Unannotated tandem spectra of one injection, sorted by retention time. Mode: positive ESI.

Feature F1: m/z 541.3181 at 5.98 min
30-100%: [104.1056,485.2632]
5-30%: [146.9802,184.0723,240.0981,339.2193,339.2887,475.2133,486.2675,504.3441]

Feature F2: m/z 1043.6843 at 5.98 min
30-100%: [522.3552]
5-30%: [104.1059,184.0730,523.3581]
0-5%: [504.3438,524.3618,544.3362]

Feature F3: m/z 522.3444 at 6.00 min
30-100%: [184.0724]
5-30%: [104.1053,124.9983,185.0757]
0-5%: [86.0944,258.1100,339.2883,504.3445]

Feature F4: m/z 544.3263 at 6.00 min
30-100%: [104.1055,485.2629]
5-30%: [146.9803,184.0724,339.2884,486.2661,504.3436]
0-5%: [340.2924,441.2368,487.2683]

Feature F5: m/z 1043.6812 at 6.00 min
30-100%: [522.3548]
5-30%: [104.1055,184.0723,504.3442,523.3579]
0-5%: [524.3608]

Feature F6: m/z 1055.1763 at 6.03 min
30-100%: [104.1054,522.3552,523.3517,544.3367]
5-30%: [184.0728,485.2633,486.2686,504.3439,536.3726,545.3461]

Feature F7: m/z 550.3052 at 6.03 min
30-100%: [184.0721,504.3452]
5-30%: [104.1042,185.0756,252.9589,256.0023,258.0048,274.0135,505.3455,522.3525]

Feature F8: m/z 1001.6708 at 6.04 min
30-100%: [104.1050,184.0723,480.3449,522.3591]
5-30%: [481.3506,482.3577,523.3643,524.3607,544.3414,545.3478]

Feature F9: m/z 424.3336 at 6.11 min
30-100%: [85.0275,144.1001]
5-30%: [97.1023,109.0990,133.0996,147.1151,161.1318,175.1471,263.2344,339.2118]

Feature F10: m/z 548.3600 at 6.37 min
30-100%: [184.0726]
5-30%: [86.0944,104.1056,125.0004,185.0746]
0-5%: [105.1089,258.1133,365.3026,530.3560]

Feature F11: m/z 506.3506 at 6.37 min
30-100%: [104.1050,184.0730]
5-30%: [124.9980,181.0251,185.0757]
0-5%: [86.0930,105.1091,157.0174,240.1040,337.2025]

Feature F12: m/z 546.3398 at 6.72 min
30-100%: [146.9808,341.3045,487.2801]
5-30%: [104.1054,184.0686,240.1000,285.2819,342.3063,488.2885,546.3463]

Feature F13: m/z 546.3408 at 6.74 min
30-100%: [146.9807,341.3072,487.2823]
5-30%: [104.1058,184.0724,198.9681,240.1000,285.2801,342.3116,488.2913]

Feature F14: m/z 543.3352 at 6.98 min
30-100%: [104.1053,341.3067,487.2784]
5-30%: [146.9801,184.0740,216.9775,334.9565,341.2338,488.2804,506.3590]

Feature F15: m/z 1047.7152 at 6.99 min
30-100%: [524.3703]
5-30%: [104.1054,184.0719,525.3735]
0-5%: [506.3611,526.3766]

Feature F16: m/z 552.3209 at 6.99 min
30-100%: [104.1063,184.0726]
5-30%: [86.0957,254.9550,258.0073,506.3598,507.3620,522.2621,524.2667,524.3701]

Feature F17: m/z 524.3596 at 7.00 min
30-100%: [184.0724]
5-30%: [104.1053,124.9984,185.0756]
0-5%: [86.0948,258.1098,341.3043,506.3607]

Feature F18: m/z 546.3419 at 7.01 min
30-100%: [104.1054,487.2791]
5-30%: [146.9810,341.3044,488.2838,489.2852,506.3619]
0-5%: [105.1087,184.0718,342.3083]

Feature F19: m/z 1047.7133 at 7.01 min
30-100%: [524.3699]
5-30%: [104.1052,184.0726,525.3726]
0-5%: [506.3608,526.3763]

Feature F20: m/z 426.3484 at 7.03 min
30-100%: [85.0265,144.1000]
5-30%: [86.0312,125.0937,149.1314,184.0720,255.1549,265.2485,297.2025,367.2815]

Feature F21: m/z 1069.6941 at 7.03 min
30-100%: [104.1050,487.2791,546.3520]
5-30%: [488.2825,524.3723,547.3535]
0-5%: [538.3818,546.2709,548.3663]

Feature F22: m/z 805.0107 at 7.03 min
30-100%: [104.1058,184.0736,487.2780]
5-30%: [105.1074,488.2830,506.3549,524.3710,525.3679,546.3460,547.3463]

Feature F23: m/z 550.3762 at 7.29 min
30-100%: [184.0724]
5-30%: [104.1056,185.0798]
0-5%: [124.9943,258.1026,367.3156,532.3754]

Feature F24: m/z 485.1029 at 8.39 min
30-100%: [225.0631,227.0380,268.9237,301.0596]

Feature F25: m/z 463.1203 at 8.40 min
30-100%: [223.0637,225.0418,299.0613]
5-30%: [226.0423,227.0389,281.0493,283.0319,285.0128,300.0620,301.0591]

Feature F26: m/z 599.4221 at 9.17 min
30-100%: [319.1939,337.2052]
5-30%: [320.2009,338.2078,355.2157]
0-5%: [339.2058,360.2209]

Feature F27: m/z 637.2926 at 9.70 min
30-100%: [337.0221,393.0871,525.1812,581.2427,582.2470]
5-30%: [147.1161,239.0448,394.0959,469.1124,526.1868]

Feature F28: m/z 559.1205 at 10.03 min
30-100%: [223.0596,225.0568,227.0372,287.0092,288.0100,299.0657,300.0654,301.0606,356.0555,357.0749]

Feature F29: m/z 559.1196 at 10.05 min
30-100%: [223.0616,225.0549,227.0426,283.0494,285.0087,299.0589,301.0594,357.0662,358.0692,359.0648]

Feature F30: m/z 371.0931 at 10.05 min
30-100%: [266.9984,268.9781,285.0092,299.0623]
5-30%: [281.0521,283.0300,286.0107,287.0070,301.0609,303.0205]

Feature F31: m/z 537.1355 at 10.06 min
30-100%: [223.0629,225.0422,285.0085,299.0600,355.0703]
5-30%: [167.0553,267.0026,286.0085,356.0710,357.0656]

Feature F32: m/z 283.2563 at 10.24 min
30-100%: [81.0683,93.0685,95.0831,97.1002,102.0905,121.1003,135.1147,149.1299,228.8989]
5-30%: [109.0993]

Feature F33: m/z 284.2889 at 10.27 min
30-100%: [95.0827,102.0910,149.1315,210.8807,212.8765,228.8904,230.8917,233.9024,243.8859,246.9023]

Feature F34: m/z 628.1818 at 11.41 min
30-100%: [223.0619,225.0419,285.0073,299.0589,355.0693,356.0709,359.0257]
5-30%: [286.0103,287.0085,357.0680]

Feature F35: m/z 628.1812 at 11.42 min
30-100%: [223.0631,225.0419,285.0114,299.0607,355.0700,356.0696,359.0284]
5-30%: [224.0635,357.0645,371.1021]

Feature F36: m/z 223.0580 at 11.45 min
30-100%: [191.0013,192.0014,207.0317,209.0121]
5-30%: [151.0210,169.0325,171.0159,194.9940,208.0278,210.0094]

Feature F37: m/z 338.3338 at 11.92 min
30-100%: [95.0832,97.0631,97.1002,100.0742,107.0839,109.0998,114.0885,121.0993,135.1154,149.1295]

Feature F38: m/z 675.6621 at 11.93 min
30-100%: [184.0724]
5-30%: [185.0794,303.3050,321.3140,338.3395,339.3414]
0-5%: [124.9991,128.1064,163.1418,212.1969]

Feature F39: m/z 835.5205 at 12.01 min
30-100%: [184.0734,575.5024,576.5080]
5-30%: [109.1039,151.1032,151.1421,239.2324,283.2311,313.2669,577.5156]

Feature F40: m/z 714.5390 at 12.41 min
30-100%: [262.2515]
5-30%: [245.2324,250.2523,263.2541,280.2618,516.4734,534.4900]
0-5%: [123.0440,184.0710,233.2377]

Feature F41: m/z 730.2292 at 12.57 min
30-100%: [184.0711]
5-30%: [87.0434,107.0839,134.9814,185.0805,225.0378,617.4035,617.4456,618.4622,686.4409]

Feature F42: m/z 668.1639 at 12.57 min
30-100%: [359.0299]
5-30%: [167.0559,225.0415,239.0925,285.0096,341.0194,355.0695,360.0290,361.0237,429.0894]

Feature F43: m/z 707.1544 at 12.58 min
30-100%: [223.0633,225.0573,285.0092,299.0615,301.0596,355.0688,356.0717,357.0659,360.0261,361.0250]

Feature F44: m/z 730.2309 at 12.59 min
30-100%: [184.0724]
5-30%: [134.9809,185.0775,223.0672,225.0481,357.0626,360.0298,685.4329,686.4360,687.4396]

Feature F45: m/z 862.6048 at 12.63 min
30-100%: [264.2681,520.5089]
5-30%: [252.2700,265.2702,282.2797,283.0175,502.5000,521.5128,844.6006]
0-5%: [503.5011]

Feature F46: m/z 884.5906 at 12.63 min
30-100%: [305.9808,341.2944,627.5447]

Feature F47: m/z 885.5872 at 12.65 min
30-100%: [184.0700,203.1768,283.0143,299.1358,306.9772,341.3050,494.3247,627.5222]

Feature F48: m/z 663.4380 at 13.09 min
30-100%: [439.2059,495.2622,496.2665,551.3271,607.3881]
5-30%: [383.1408,440.2086,497.2714,552.3248,608.4031]

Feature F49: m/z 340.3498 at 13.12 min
30-100%: [88.0740,95.0825,102.0898,109.0990,130.1243,135.1154,149.1320,191.1786,237.2175,338.3424]

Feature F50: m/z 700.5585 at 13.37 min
30-100%: [184.0720,264.2676]
5-30%: [265.2681,266.2682,282.2771,502.4933,520.5062]
0-5%: [503.4979,504.5152,521.5083]

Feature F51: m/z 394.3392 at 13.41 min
30-100%: [134.0957]
5-30%: [107.0731,251.1673,322.2495,323.2613,392.2443]

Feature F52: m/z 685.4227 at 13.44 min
30-100%: [137.0579,147.1120,169.0335,261.2194,263.2427,311.2590,571.4660,575.4964,577.5029,683.5430]

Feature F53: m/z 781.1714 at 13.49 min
30-100%: [184.0739]
5-30%: [221.1150,299.0654,355.0751,356.0713,357.0724,359.0268,361.0351,387.2784]
0-5%: [300.0559]

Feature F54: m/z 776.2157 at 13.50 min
30-100%: [184.0739,223.0633,285.0079,299.0618,355.0700,356.0685,359.0275]
5-30%: [357.0688,371.0993,429.0846]

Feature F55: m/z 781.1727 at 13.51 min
30-100%: [184.0723,299.0598,300.0603,355.0687,356.0699,357.0684,359.0266,360.0341,361.0274]
5-30%: [301.0611]

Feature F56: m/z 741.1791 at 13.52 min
30-100%: [167.0540,239.0943,299.0607,359.0277]
5-30%: [149.0436,225.0411,281.0506,300.0626,344.9764,415.0370]

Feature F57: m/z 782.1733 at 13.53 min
30-100%: [184.0721,355.0695,356.0703,357.0661]
5-30%: [223.0615,287.0056,299.0631,300.0641,301.0576,358.0704]

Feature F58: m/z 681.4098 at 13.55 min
30-100%: [481.2171,495.2661,513.2411,537.2721,569.3054,625.3691]
5-30%: [514.2374,535.2982,570.3138,593.3396]

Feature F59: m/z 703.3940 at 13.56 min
30-100%: [184.0719,645.3745,671.3845,672.3827]
5-30%: [228.1473,483.2270,497.2825,593.4577,646.3785,701.4325]

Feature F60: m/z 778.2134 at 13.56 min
30-100%: [299.0609,355.0696,356.0695,359.0281]
5-30%: [223.0626,285.0072,300.0618,357.0652,371.0982,429.0908]

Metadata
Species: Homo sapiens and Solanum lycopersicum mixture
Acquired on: maXis
Sample: material: mixture of human serum (NIST SRM 1950), human fecal extracts and tomato seedling extract; serum percent: 100; extract: 70/30 methanol/water, SPE Oasis HLB
Dataset: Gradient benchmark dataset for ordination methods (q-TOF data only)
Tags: Non targeted LC-MS/MS, metabolomics, Benchmarking dataset, Gradient benchmarking dataset, Pyramid benchmarking dataset
